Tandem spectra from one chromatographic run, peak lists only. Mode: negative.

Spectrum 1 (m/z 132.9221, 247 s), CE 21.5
strong (>30%): 115.9193
medium (5-30%): 100.9320 132.9221
weak (<5%): 116.9196

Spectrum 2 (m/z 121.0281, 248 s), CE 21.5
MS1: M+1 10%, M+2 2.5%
strong (>30%): 121.0281
medium (5-30%): 70.6600
weak (<5%): 58.2543 59.2373 94.0283 100.4172 100.6808

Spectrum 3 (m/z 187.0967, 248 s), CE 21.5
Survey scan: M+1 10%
strong (>30%): 125.0958 187.0966
weak (<5%): 71.0341 99.9243 113.9249 126.0989 143.1064 169.0860

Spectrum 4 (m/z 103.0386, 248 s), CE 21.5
strong (>30%): 57.0330 100.9244 103.0387
medium (5-30%): 70.9319 99.9243

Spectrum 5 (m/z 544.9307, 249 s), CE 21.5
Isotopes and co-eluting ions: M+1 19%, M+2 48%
strong (>30%): 61.9854 71.2117 71.2159 301.8767
medium (5-30%): 174.2338 303.1297

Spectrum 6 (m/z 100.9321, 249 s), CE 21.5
strong (>30%): 100.9321
weak (<5%): 70.0782 70.0826 89.0302

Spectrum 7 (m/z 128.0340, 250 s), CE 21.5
strong (>30%): 128.0343
medium (5-30%): 59.9711 99.9879 112.1296 124.1414

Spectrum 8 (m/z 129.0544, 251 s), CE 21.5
strong (>30%): 70.8876
medium (5-30%): 70.8916 99.9247 129.0542

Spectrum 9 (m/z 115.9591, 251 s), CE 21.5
strong (>30%): 99.9243
medium (5-30%): 70.9423 70.9466 115.9600

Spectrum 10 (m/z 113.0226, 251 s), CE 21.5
strong (>30%): 68.9942

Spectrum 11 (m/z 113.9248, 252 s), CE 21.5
strong (>30%): 68.9773 113.9248
medium (5-30%): 68.9942 69.9975 97.9299

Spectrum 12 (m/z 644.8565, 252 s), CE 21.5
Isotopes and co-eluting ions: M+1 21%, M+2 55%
strong (>30%): 100.9319 115.9193 144.9223
medium (5-30%): 381.7518 403.8842

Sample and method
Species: Solanum lycopersicum
Acquired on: Thermo Q Exactive Plus Orbitrap
Preparation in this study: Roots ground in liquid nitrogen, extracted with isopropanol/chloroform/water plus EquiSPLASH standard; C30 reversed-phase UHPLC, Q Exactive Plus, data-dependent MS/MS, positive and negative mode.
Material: roots
Extract: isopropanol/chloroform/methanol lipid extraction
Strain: Moneymaker
Treatment: hypoxia (48 h waterlogging)
Method: C30 reversed phase, negative mode
Dataset: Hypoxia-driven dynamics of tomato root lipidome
